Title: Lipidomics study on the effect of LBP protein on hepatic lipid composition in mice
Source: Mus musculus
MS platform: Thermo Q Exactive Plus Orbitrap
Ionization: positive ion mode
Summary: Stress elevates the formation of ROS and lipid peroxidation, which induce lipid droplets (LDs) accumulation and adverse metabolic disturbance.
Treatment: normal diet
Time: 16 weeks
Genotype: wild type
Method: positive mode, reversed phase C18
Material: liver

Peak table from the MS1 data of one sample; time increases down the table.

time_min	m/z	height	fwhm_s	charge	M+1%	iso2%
5.55	772.6183	3.2e5	8	1	48	-
5.57	874.7896	1.3e6	12	-	-	-
5.57	881.7603	8.3e5	14	1	58	29
5.57	902.8205	7.9e5	10	1	59	-
5.57	879.7452	7.2e5	12	1	60	-
5.57	904.8352	6.0e5	12	1	58	26
5.57	878.8156	4.9e5	12	1	45	-
5.57	900.8048	4.6e5	6	1	68	-
5.57	897.7341	4.1e5	15	1	54	35
5.57	872.7738	3.9e5	8	1	59	-
5.57	895.7186	3.6e5	15	1	70	-
5.57	877.7337	2.6e5	6	1	63	-
5.57	880.8347	2.5e5	7	1	55	-
5.57	853.7294	2.3e5	12	-	-	-
5.57	849.7777	2.3e5	12	-	-	-
5.57	898.7880	2.2e5	6	1	64	-
5.57	905.7609	2.2e5	6	1	58	-
5.57	907.7760	2.1e5	15	-	-	-
5.57	930.8517	1.8e5	6	1	59	-
5.57	853.8079	1.7e5	6	-	-	-
5.57	928.8362	1.6e5	6	1	61	-
5.57	857.7602	1.5e5	6	1	63	-
5.57	924.8051	1.3e5	6	1	56	-
5.57	926.8198	1.3e5	4	1	78	-
5.57	903.7457	1.2e5	12	-	-	-
5.57	921.7334	1.1e5	16	-	-	-
5.57	893.7034	1.1e5	15	1	71	-
5.57	869.7033	1.0e5	29	1	67	-
5.57	896.7751	1.0e5	11	-	-	-
5.57	909.7893	1.0e5	10	-	-	-
5.57	851.7147	1.0e5	16	-	-	-
5.57	923.7487	1.0e5	15	-	-	-
5.57	922.7897	1.0e5	21	-	-	-
5.57	885.7908	9.3e4	8	-	-	-
5.57	919.7188	8.3e4	15	-	-	-
5.57	825.7773	8.3e4	19	-	-	-
5.60	856.7486	8.4e4	17	-	-	-
5.62	340.3588	1.1e5	8	-	-	-
5.64	728.5918	3.3e5	8	1	42	-
5.73	684.5659	3.0e5	8	1	41	-
